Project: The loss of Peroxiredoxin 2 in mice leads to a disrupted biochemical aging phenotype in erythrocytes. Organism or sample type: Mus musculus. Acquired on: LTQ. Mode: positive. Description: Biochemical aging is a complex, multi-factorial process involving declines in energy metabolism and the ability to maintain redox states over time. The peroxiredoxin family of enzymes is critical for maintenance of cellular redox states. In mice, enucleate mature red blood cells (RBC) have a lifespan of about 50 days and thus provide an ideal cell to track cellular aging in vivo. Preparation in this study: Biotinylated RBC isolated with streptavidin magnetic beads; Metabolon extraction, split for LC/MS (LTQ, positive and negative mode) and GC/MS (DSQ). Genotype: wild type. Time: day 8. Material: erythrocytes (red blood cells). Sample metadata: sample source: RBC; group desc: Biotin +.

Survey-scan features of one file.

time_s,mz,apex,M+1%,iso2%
354,436.0,5.5e4,34,22
354,794.6,5.4e4,-,-
354,807.0,5.3e4,-,-
354,421.6,4.6e4,-,-
354,818.6,4.5e4,-,-
354,503.5,4.2e4,32,-
354,464.0,3.6e4,47,-
354,513.3,3.3e4,39,-
354,625.5,2.6e4,-,-
354,912.1,2.5e4,-,-
354,547.4,1.8e4,-,-
354,295.3,1.6e4,-,-
354,660.0,1.5e4,-,-
354,933.0,1.4e4,-,-
354,311.3,1.4e4,-,-
354,710.2,1.3e4,-,-
354,518.7,1.2e4,-,-
355,394.4,7.4e4,-,-
355,783.5,5.5e4,-,-
355,777.4,4.8e4,-,-
355,477.9,4.1e4,-,-
355,206.2,3.9e4,-,-
355,435.5,3.7e4,-,-
355,402.4,2.4e4,-,-
355,269.3,2.3e4,-,-
355,774.7,2.3e4,-,-
355,493.9,2.2e4,-,-
355,772.6,2.2e4,-,-
355,904.0,1.7e4,48,-
355,864.3,1.6e4,-,-
355,469.3,1.4e4,-,-
355,920.5,1.4e4,-,-
355,875.3,1.2e4,-,-
355,757.7,1.1e4,-,-
355,704.4,9.5e3,-,-
355,714.4,9.4e3,-,-
355,349.2,9.3e3,-,-
355,782.6,5.5e4,-,-
355,160.3,4.0e4,-,-
355,298.3,2.7e4,-,-
